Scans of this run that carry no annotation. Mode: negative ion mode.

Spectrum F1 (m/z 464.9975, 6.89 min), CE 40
78.9578:179 123.0801:13 125.0959:24 127.1115:21 140.0107:61 152.9949:17 196.0372:105 214.0484:31 218.2409:25 223.2064:24 251.2017:12 267.1968:999 267.2271:32 267.2661:12 268.1998:189 269.2121:88 296.2677:32 464.9944:20

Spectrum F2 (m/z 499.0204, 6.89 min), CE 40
78.9578:339 152.9945:321 218.8293:387 218.8562:697 264.9890:263 269.2112:464 270.2167:999 314.9872:477 334.9930:272 350.9898:243 352.9858:286 354.9973:278 378.9832:229 398.9888:431 418.9924:454 438.9908:513 459.0000:605 478.9939:446

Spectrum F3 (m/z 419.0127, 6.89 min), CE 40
218.2088:272 218.2356:465 264.9902:219 266.9865:199 290.9870:263 298.9947:148 302.9874:216 309.9846:169 310.9953:127 314.9875:160 318.9845:269 328.9834:159 330.9838:297 338.9838:648 350.9854:163 358.9884:455 378.9772:999 398.9853:810

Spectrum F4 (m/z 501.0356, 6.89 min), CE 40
92.9947:352 276.9898:732 290.9863:627 296.9960:496 312.9895:429 314.9860:409 324.9875:374 328.9826:517 350.9867:360 352.9837:475 356.9759:525 380.9953:576 396.9906:349 400.9862:644 420.9950:835 440.9892:999 460.9944:965 480.9966:870

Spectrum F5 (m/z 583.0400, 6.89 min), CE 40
146.9602:384 174.9552:999 242.9431:388 288.9885:76 302.9862:68 310.9309:233 338.9864:155 346.9939:54 352.9871:72 358.9932:149 374.9898:56 378.9193:57 379.0007:155 390.9824:56 399.0034:133 419.0137:59 439.0218:70 523.0115:69

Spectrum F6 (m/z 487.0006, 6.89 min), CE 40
78.9579:193 266.9869:185 270.9987:171 302.9845:523 322.9929:402 338.9885:332 340.9847:294 343.0011:299 358.9918:207 363.0023:174 366.9791:265 376.9839:188 386.9889:250 406.9869:318 426.9891:456 446.9869:513 466.9971:439 486.9971:999

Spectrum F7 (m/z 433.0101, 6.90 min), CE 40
240.9899:236 268.9427:273 276.9885:193 278.9861:171 284.9731:999 288.9897:209 302.9859:217 306.9814:164 312.9898:213 324.9917:185 326.9877:203 328.9816:157 332.9971:275 352.9808:664 364.9855:371 372.9865:661 392.9795:547 412.9893:680

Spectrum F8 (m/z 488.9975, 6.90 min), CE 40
78.9575:374 148.9553:610 152.9945:404 284.9298:188 300.9901:252 302.9843:197 314.9878:267 316.9820:202 342.9798:204 352.8545:192 364.9828:293 380.9807:233 388.9848:367 408.9926:443 428.9761:593 448.9944:650 468.9936:632 488.9956:999

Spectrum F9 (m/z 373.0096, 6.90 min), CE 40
146.9596:189 174.9554:168 192.9891:229 216.9892:272 228.9892:284 236.9777:167 248.9960:176 264.9877:396 266.9862:495 284.9949:205 292.9807:319 302.9826:152 304.9146:239 304.9835:143 306.9815:166 312.9889:581 332.9934:538 352.9817:999

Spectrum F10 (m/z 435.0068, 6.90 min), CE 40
78.9579:140 110.9841:82 167.0107:83 216.9885:77 266.9867:73 267.1969:999 267.2331:865 278.9843:58 290.9864:105 311.9737:142 314.9859:63 326.9849:161 328.9847:132 346.9935:92 354.9836:159 374.9838:240 394.9834:179 414.9896:210

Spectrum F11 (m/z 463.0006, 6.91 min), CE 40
78.9578:73 140.0103:32 152.9948:27 185.0212:30 196.0369:32 267.1967:492 290.9865:32 295.2638:999 314.9890:61 326.9863:49 342.9803:33 352.9825:26 356.9781:34 362.9915:62 382.9938:79 402.9789:127 422.9914:79 442.9813:120

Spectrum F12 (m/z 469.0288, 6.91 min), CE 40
78.9580:524 112.9844:441 196.8674:349 264.9901:577 266.9860:289 269.2127:419 270.2162:549 271.2189:693 278.9856:351 284.9959:310 305.0034:334 325.0074:318 340.9843:326 342.9805:304 388.9862:977 408.9936:696 428.9790:999 448.9932:813

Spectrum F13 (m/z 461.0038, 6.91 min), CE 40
68.9946:91 119.0598:86 240.9888:110 264.9879:165 272.9930:121 290.9844:107 314.9861:273 350.9910:94 352.9857:308 380.9808:339 390.9811:121 400.9846:493 420.9875:422 440.9827:508 460.9972:999

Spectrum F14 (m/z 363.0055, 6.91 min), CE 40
114.9877:171 119.0489:545 130.9824:464 158.9777:880 219.7675:237 219.7943:250 226.9659:360 226.9902:120 228.9896:162 256.9837:179 266.9859:145 274.9941:166 278.9855:165 283.0007:216 302.9834:999 314.9868:332 322.9907:969 342.9806:791

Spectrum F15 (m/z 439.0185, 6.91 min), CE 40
78.9579:201 224.8156:192 224.8372:256 264.9887:300 266.9843:259 290.9883:241 292.9859:279 302.9858:339 328.9843:191 330.9858:300 338.9821:723 350.9892:258 352.9854:297 354.9823:304 358.9864:598 378.9809:964 398.9889:999 418.9890:762

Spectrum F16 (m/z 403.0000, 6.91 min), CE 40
100.9326:272 115.9193:740 130.9429:999 198.9309:271 218.9996:272 219.0269:432 254.9880:234 266.9842:456 267.2338:264 274.9930:205 278.9875:216 302.9867:222 314.9841:574 316.9848:373 322.9936:280 342.9865:589 362.9855:653 382.9809:674

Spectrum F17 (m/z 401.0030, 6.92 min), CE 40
112.9842:287 196.8691:138 219.0556:552 228.9889:140 252.9881:139 264.9901:218 266.9862:184 290.9870:264 292.9828:157 294.9806:146 300.9861:328 312.9909:204 314.9870:171 320.9944:314 340.9816:999 352.9832:127 360.9854:466 380.9912:805

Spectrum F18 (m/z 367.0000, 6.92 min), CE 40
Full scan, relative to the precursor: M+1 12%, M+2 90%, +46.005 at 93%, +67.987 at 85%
78.9579:127 171.1378:999 178.9919:191 202.9914:164 238.9897:108 240.9894:368 258.9988:199 266.9865:125 278.9869:413 286.9908:148 290.9851:225 298.9921:112 306.9846:705 316.9831:209 318.9818:131 326.9839:900 338.9848:164 346.9909:742

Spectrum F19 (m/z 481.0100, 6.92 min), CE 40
215.1650:263 252.9880:319 253.2168:269 276.9901:376 283.2278:528 290.9844:276 314.9879:545 324.9923:250 350.9801:270 352.9861:377 360.9922:351 374.9853:257 380.9823:419 390.9794:291 400.9875:754 420.9901:578 440.9867:999 460.9968:743

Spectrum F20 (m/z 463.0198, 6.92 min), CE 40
78.9577:67 146.9375:39 190.9277:37 196.0376:36 218.2364:110 218.2637:114 267.1969:344 290.9858:65 295.2256:38 295.2638:999 314.9859:48 326.9865:48 342.9821:37 362.9912:70 382.9910:86 402.9768:157 422.9871:106 442.9931:157

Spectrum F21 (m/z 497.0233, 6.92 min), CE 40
78.9577:115 152.9947:224 155.1070:92 171.1020:42 251.2021:148 268.1994:33 269.2119:999 302.9861:64 320.9970:32 330.9842:36 340.9821:43 350.9858:54 352.9863:43 376.9878:78 416.9884:71 436.9885:64 456.9981:44 477.0017:84

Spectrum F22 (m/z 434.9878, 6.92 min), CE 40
78.9578:69 110.9839:54 127.1114:34 185.0210:51 266.9854:45 267.1964:999 267.2325:471 278.9862:33 290.9829:74 311.9738:74 326.9853:82 328.9849:60 346.9929:38 354.9763:77 374.9871:102 394.9797:88 414.9824:131 434.9904:237

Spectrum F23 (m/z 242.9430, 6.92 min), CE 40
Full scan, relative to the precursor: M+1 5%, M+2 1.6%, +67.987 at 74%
116.9273:17 118.9650:189 128.9954:11 146.9600:755 160.9754:35 174.9107:11 174.9551:999 181.1592:11 194.9862:11 202.9932:32 218.9660:44 218.9915:13 222.9785:14 222.9987:28 224.1649:39 225.1483:14

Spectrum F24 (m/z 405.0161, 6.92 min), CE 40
68.9945:166 172.8850:275 200.8800:465 240.9890:380 266.9851:210 268.8697:214 268.9842:168 276.9897:366 278.9863:324 290.9849:208 296.9965:256 304.9867:300 314.9875:263 316.9835:182 324.9905:471 344.9949:507 364.9813:999 384.9874:967

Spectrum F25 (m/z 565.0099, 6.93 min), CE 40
78.9577:999 112.9845:116 152.9947:344 269.2126:363 300.9886:110 302.9860:110 320.9944:118 340.9988:148 352.9838:147 361.0103:144 380.9738:114 440.9941:132 484.9990:141 497.2542:360 519.1676:622 524.9983:157 545.0069:147 565.0025:332

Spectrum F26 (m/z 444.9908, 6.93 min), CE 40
104.9524:280 218.2372:999 252.9878:135 268.9832:135 288.9870:136 290.9861:324 316.9840:191 318.9775:196 324.9910:184 336.9894:185 340.9854:158 344.9951:205 364.9817:594 376.9872:199 384.9878:413 404.9840:541 424.9909:607 444.9972:934

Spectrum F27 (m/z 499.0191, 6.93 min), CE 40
78.9577:468 152.9949:583 158.9769:582 218.2361:999 226.9648:412 269.2132:445 270.2161:695 290.9869:491 314.9871:883 350.9905:693 352.9850:455 354.9970:529 378.9839:445 398.9956:711 418.9875:580 438.9925:857 458.9929:962 478.9946:564

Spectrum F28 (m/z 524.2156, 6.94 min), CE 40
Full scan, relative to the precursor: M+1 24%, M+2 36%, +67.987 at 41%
78.9580:252 104.1028:39 140.0103:93 152.9947:85 155.1062:70 171.1035:62 196.0374:166 217.7934:494 251.2017:92 269.2119:999 295.2632:43 339.6507:44 466.2570:545 484.9879:50 524.2158:450

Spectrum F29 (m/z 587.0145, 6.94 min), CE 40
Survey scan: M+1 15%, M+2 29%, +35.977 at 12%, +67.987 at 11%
57.0647:183 68.9939:237 79.9269:178 92.9949:219 132.9090:217 216.9886:232 232.9798:223 272.3186:203 274.2593:252 304.9979:267 352.9859:462 398.9857:382 402.9808:999 422.9924:443 442.9905:400 462.9999:239 486.9851:249 587.0102:627

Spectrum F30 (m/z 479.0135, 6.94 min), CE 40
78.9579:205 138.9096:147 206.8964:394 218.2073:734 274.8862:265 281.2126:999 282.2113:159 290.9863:153 302.9834:151 314.9859:145 350.9865:119 352.9840:164 370.9858:109 378.9857:113 398.9901:144 418.9799:242 438.9846:242 458.9921:296

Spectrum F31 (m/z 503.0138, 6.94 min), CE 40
78.9576:121 216.9887:85 267.1964:999 267.2323:296 290.9853:116 326.9856:162 338.9875:84 358.9966:87 362.9879:94 374.9823:85 378.9844:113 394.9900:104 402.9816:126 422.9898:129 435.2080:453 442.9930:152 463.0011:213 482.9949:221

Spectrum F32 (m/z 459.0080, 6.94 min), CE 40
86.9850:201 92.0112:188 131.0237:188 228.9884:242 266.9867:253 302.9857:653 314.9831:288 330.9804:250 338.9833:383 350.9881:477 352.9838:379 354.9784:432 358.9914:546 370.9899:239 378.9895:697 398.9935:547 418.9936:736 438.9842:999

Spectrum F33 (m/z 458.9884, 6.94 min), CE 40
217.8693:999 240.9900:111 270.9992:131 290.9862:146 302.9854:212 330.9831:140 338.9824:190 350.9881:164 352.9837:214 354.9819:249 358.9927:266 370.9915:137 378.9955:316 390.9808:104 398.9967:282 418.9933:396 438.9900:338 458.9950:729

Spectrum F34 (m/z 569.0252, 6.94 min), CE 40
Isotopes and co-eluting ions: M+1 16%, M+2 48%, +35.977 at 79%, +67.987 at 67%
78.9578:387 152.9939:268 217.8371:648 217.8782:620 217.9216:312 224.8265:332 314.9866:274 364.9814:999 382.1302:258 384.9892:735 404.9961:671 424.9998:364 445.0103:346 448.9889:365 488.9938:346 509.0022:265 529.0065:346 549.0294:313

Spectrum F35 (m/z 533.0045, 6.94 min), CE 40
78.9576:537 196.0383:217 218.8038:999 251.2009:250 267.1967:636 268.2006:303 269.2118:740 288.9892:260 290.9852:275 302.9859:220 308.9949:287 340.9820:317 452.9851:444 464.2393:274 466.2560:792 473.0006:363 513.0093:357 533.0002:719

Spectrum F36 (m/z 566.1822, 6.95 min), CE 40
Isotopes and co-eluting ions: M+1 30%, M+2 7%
78.9578:999 99.9245:122 114.9478:86 115.9191:113 141.9593:70 152.9946:541 178.8832:150 179.8907:150 180.8993:48 196.8941:203 269.2109:189 270.2154:86 423.0010:52 423.2161:96 498.2549:92 520.1719:127 530.1640:113 566.1823:748

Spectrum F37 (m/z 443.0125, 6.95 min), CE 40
78.9577:999 102.9555:526 112.9842:155 205.1588:884 218.0347:98 218.0605:588 238.9308:198 292.9872:82 307.1078:836 314.9875:211 326.9847:112 342.9829:259 352.9834:90 362.9920:219 375.0944:420 382.9885:287 402.9788:446 422.9873:410

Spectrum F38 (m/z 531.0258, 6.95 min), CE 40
221.2829:626 276.9929:238 290.9868:249 295.2637:999 322.9905:270 326.9861:377 340.9801:243 342.9966:317 346.9918:335 362.9902:274 364.9844:288 410.9940:258 430.9883:485 450.9902:552 463.2846:438 470.9988:255 491.0007:496 511.0043:670

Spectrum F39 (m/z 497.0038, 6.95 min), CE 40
78.9577:177 152.9948:295 155.1065:59 171.1010:78 218.0381:190 251.2010:145 269.2119:999 302.9847:31 326.9855:30 340.9846:37 352.9870:34 376.9879:60 388.9854:30 396.9894:39 416.9915:73 436.9886:62 456.9905:32 476.9988:62

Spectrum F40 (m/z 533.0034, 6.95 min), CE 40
78.9577:719 146.9216:243 196.0382:249 218.0329:524 267.1970:570 268.1994:260 269.2126:910 288.9873:273 308.9947:270 329.0012:223 349.0109:237 412.9872:282 452.9880:228 464.2409:218 466.2574:999 492.9931:243 512.9977:364 532.9968:832

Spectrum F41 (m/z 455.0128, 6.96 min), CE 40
78.9578:175 112.9845:212 218.0975:999 238.9917:123 240.9876:182 252.9900:130 286.9939:127 287.2229:688 290.9865:483 310.9911:167 326.9858:442 328.9847:269 330.9978:300 354.9884:332 374.9899:377 394.9965:427 414.9836:565 434.9938:529

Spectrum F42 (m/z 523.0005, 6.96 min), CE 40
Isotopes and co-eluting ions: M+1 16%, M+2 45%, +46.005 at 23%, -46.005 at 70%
78.9578:358 112.9844:307 152.9964:211 290.9846:261 309.9861:234 326.9875:285 374.9848:303 376.9846:257 378.9821:506 398.9901:296 414.9816:268 418.9948:214 422.9971:208 455.2364:222 462.9937:384 482.9914:319 503.0042:516 523.0026:999

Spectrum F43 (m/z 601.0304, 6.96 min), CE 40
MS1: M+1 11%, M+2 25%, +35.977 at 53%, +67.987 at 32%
50.8951:178 68.9947:232 78.9579:446 110.9744:359 269.2122:999 290.9851:205 302.9907:226 326.9861:356 376.9846:901 396.9916:597 416.9960:628 437.0031:642 466.2577:692 477.0098:245 500.9856:287 561.0096:342 581.0086:319

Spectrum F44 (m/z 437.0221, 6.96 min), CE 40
78.9579:102 110.9842:71 164.9265:81 218.2534:135 251.2013:139 266.9863:60 267.1957:127 268.2000:270 269.2120:999 288.9905:64 290.9865:74 326.9884:59 336.9912:74 343.0988:63 356.9879:88 376.9825:181 396.9872:133 416.9897:162

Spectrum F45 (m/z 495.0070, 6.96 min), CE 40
78.9578:310 112.9847:410 152.9951:306 264.9891:142 267.1970:999 267.2306:192 290.9483:296 302.9870:265 338.9867:160 340.9833:150 350.9887:140 368.9763:144 374.9896:254 394.9886:261 414.9850:436 434.9958:383 454.9947:383 475.0040:408

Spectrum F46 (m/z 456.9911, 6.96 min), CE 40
78.9578:209 217.8521:155 217.8773:999 264.9895:161 290.9879:153 300.9897:194 302.9865:289 326.9856:258 330.9832:203 336.9881:160 340.9831:175 356.9867:167 368.9829:180 376.9818:612 396.9929:408 416.9791:488 436.9874:570 456.9961:993

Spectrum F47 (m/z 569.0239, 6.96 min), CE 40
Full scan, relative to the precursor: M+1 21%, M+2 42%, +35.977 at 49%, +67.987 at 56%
78.9575:389 217.8264:304 217.8662:897 224.8288:252 296.8901:231 314.9847:483 352.9840:245 364.9805:999 384.9901:620 404.9945:339 412.9802:244 425.0007:520 428.9780:287 448.9879:319 468.9916:302 488.9952:317 508.9965:450 548.9987:400

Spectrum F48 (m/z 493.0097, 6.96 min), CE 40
78.9581:626 112.9848:314 152.9952:713 227.2018:657 267.1981:449 267.2332:817 324.9914:352 326.9876:563 344.9408:924 362.9916:330 364.9806:535 372.9906:260 384.9933:291 392.9839:762 412.9867:696 432.9946:737 452.9894:999 472.9966:873

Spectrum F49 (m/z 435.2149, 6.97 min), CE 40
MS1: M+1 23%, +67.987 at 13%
78.9578:48 110.9838:35 125.0961:11 127.1115:26 167.0100:25 185.0209:41 223.2058:23 267.1270:12 267.1969:999 267.2319:103 268.1995:46 311.9742:22 326.9841:17 354.9864:13 374.9853:18 394.9828:22 414.9843:24 435.2113:189

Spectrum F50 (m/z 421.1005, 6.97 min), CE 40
78.9578:999 148.9561:97 152.9947:578 219.7663:46 219.7934:79 253.2168:254 264.9904:62 284.9307:43 285.1260:216 307.1092:60 314.9873:66 340.9815:87 352.9806:83 353.1133:197 360.9952:63 375.0963:67 380.9847:110 400.9858:107

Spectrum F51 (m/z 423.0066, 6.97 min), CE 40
78.9577:508 92.9944:28 96.9684:38 152.9948:999 171.0058:38 240.9893:26 254.2198:37 255.2327:25 266.9857:42 276.9875:30 278.9861:66 298.9930:40 314.9868:83 316.9829:34 342.9793:78 362.9840:94 382.9906:90 402.9823:149

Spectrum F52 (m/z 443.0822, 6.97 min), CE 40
78.9577:999 102.9556:318 112.9845:92 205.1591:936 238.9319:128 290.9857:58 307.1078:841 314.9847:167 326.9873:64 342.9795:75 352.9853:45 356.9783:50 362.9900:123 375.0946:434 382.9917:110 402.9779:292 422.9890:251 443.0855:398

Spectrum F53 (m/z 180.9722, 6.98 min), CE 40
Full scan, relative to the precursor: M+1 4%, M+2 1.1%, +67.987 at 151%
68.9945:24 84.9895:11 92.9186:16 112.9606:12 112.9844:999 113.9878:11 132.9893:12 160.9850:13

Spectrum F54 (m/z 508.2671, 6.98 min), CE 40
78.9577:138 103.9189:49 112.9844:74 142.0113:47 152.9942:89 155.1074:108 171.1021:50 174.9540:82 218.1532:65 218.1847:83 224.8349:46 235.9258:142 251.2019:130 269.2119:999 284.9742:62 285.9761:50 304.9138:85 508.2665:513

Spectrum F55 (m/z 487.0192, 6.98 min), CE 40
112.9843:237 252.9885:308 266.9864:231 290.9872:274 302.9879:643 309.3515:203 322.9920:609 338.9868:385 340.9839:270 343.0007:432 352.9856:214 363.0034:231 378.9861:198 386.9886:438 406.9947:606 426.9781:999 446.9972:682 466.9936:776

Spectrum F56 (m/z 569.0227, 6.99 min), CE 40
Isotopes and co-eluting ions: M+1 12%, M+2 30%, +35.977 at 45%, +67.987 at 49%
78.9576:216 217.9533:999 304.9856:101 307.1096:111 314.9864:171 326.9830:104 364.9821:350 378.9785:93 384.9875:228 400.9848:123 402.9827:94 404.9975:308 444.9995:124 468.9876:135 488.9898:142 509.0005:152 528.9990:128 549.0095:160

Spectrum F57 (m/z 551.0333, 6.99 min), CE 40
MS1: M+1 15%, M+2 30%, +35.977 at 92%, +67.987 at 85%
68.9945:256 73.9226:170 78.9575:380 152.9946:173 218.9525:999 218.9783:228 290.9839:278 326.9850:599 340.9822:311 346.9942:441 366.9957:257 387.0053:345 410.9885:176 430.9882:220 450.9949:457 490.9820:345 510.9950:348 531.0095:345

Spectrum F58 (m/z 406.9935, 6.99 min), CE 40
78.9579:299 152.9950:480 171.1385:144 220.8935:399 240.9904:126 252.9877:152 290.9853:347 300.9899:107 306.9987:111 318.9824:265 326.9829:501 338.9880:259 339.1635:155 340.9821:200 346.9916:539 366.9798:660 386.9864:610 406.9953:999

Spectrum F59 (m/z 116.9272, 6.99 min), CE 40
99.9245:176 100.9247:22 116.9276:999

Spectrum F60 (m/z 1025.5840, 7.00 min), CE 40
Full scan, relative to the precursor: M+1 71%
78.9577:686 96.9683:54 140.0113:18 152.9947:999 171.0064:18 196.0368:25 218.0217:17 218.8108:23 218.8365:92 267.2326:529 268.2390:14 421.2385:38 560.2992:300 561.3062:31 603.3400:30 914.0897:17 941.7565:15 1025.5879:317

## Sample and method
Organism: Edwardsiella tarda
Mass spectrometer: Agilent 6470A
Medium: M9 minimal medium
Treatment: exogenous L-arginine
Material: Bacterial cells
Strain: ATCC 15947
Time: 5 h
This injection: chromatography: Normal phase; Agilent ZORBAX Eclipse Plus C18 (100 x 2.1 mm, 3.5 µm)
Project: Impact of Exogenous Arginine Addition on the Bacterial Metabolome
